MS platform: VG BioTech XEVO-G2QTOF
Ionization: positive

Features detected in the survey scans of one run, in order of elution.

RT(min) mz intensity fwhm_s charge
0.68 184.984 2.0e2 8 -
0.68 113.967 1.5e2 8 -
0.68 113.959 1.4e2 9 -
0.69 186.953 4.0e2 4 -
0.69 143.960 2.4e2 1 -
0.69 97.968 1.8e2 5 -
0.69 145.958 1.4e2 1 -
0.71 244.950 1.3e2 3 -
0.73 123.039 1.6e2 4 -
0.73 94.546 1.1e2 4 -
0.75 74.032 2.1e2 5 -
0.75 149.952 1.8e2 5 -
0.75 74.530 1.1e2 3 -
0.87 106.050 3.0e2 7 -
0.93 173.022 4.3e2 5 -
0.93 517.015 4.1e2 9 -
0.93 279.047 3.1e2 12 -
0.95 95.048 3.2e2 4 -
0.95 432.172 3.1e2 6 -
0.95 378.025 2.7e2 5 -
0.95 225.013 2.5e2 7 -
0.95 186.076 2.2e2 10 -
0.95 305.025 2.0e2 8 -
0.95 140.997 2.0e2 7 -
0.95 117.054 1.6e2 8 -
0.95 90.055 1.4e2 7 -
0.95 259.081 1.2e2 9 -
0.96 187.001 3.8e2 7 -
0.96 141.017 3.7e2 4 -
0.96 146.116 2.9e2 3 -
0.96 136.077 2.3e2 4 -
0.96 207.051 2.0e2 7 -
0.98 98.983 4.4e2 13 -
0.98 150.979 2.9e2 9 -
0.98 348.063 2.5e2 4 -
0.98 354.100 2.3e2 5 -
0.98 168.988 2.0e2 9 -
0.98 130.086 1.8e2 8 -
1.00 351.076 1.9e2 6 -
1.00 158.118 1.4e2 7 -
1.01 186.109 2.7e2 7 -
1.05 405.007 4.0e2 5 -
1.05 291.021 3.3e2 5 -
1.05 131.033 2.3e2 10 -
1.06 101.023 2.9e2 14 -
1.06 161.046 2.3e2 6 -
1.06 140.994 1.9e2 4 -
1.06 332.560 1.6e2 3 -
1.06 335.982 1.5e2 3 -
1.06 248.968 1.3e2 4 -
1.06 123.055 1.3e2 5 -
1.07 231.965 2.2e2 3 -
1.07 393.990 1.7e2 7 -
1.07 141.963 1.2e2 2 -
1.07 293.017 1.1e2 3 -
1.08 393.982 2.8e2 6 -
1.08 171.026 2.5e2 19 -
1.08 278.973 2.1e2 5 -
1.09 174.078 3.6e2 4 -
1.09 382.079 2.7e2 2 -
1.09 141.956 2.1e2 6 -
1.09 333.968 1.9e2 4 -
1.09 206.954 1.6e2 5 -
1.10 495.012 1.8e2 4 -
1.10 102.091 1.8e2 7 -
1.10 161.043 1.4e2 10 -
1.10 286.910 1.3e2 6 -
1.10 84.043 1.2e2 4 -
1.10 175.023 3.1e2 9 -
1.10 245.112 2.2e2 4 -
1.10 113.963 1.8e2 8 -
1.10 396.043 1.3e2 3 -
1.10 231.001 1.2e2 5 -
1.11 277.937 4.3e2 7 -
1.11 305.019 1.1e2 10 -
1.12 230.990 3.4e2 10 -
1.12 291.022 3.1e2 2 1
1.12 162.021 2.5e2 4 -
1.12 141.013 1.6e2 3 -
1.12 284.133 1.3e2 7 -
1.13 251.070 1.7e2 4 -
1.13 159.945 1.4e2 6 -
1.14 141.959 2.0e2 3 -
1.15 344.087 1.6e2 4 -
1.15 138.052 1.4e2 12 -
1.15 241.928 1.2e2 4 -
1.15 128.948 3.6e2 4 -
1.15 130.966 2.5e2 17 -
1.15 131.034 2.4e2 6 -
1.15 276.119 1.9e2 7 -
1.15 229.976 1.8e2 5 -
1.15 177.952 1.2e2 6 -
1.15 259.960 1.1e2 8 -
1.16 158.959 2.7e2 8 -
1.16 141.019 2.1e2 4 -
1.16 251.065 2.0e2 4 -
1.16 136.062 1.4e2 9 -
1.16 119.086 1.3e2 6 -
1.16 260.969 1.2e2 7 -
1.17 150.056 2.5e2 6 -
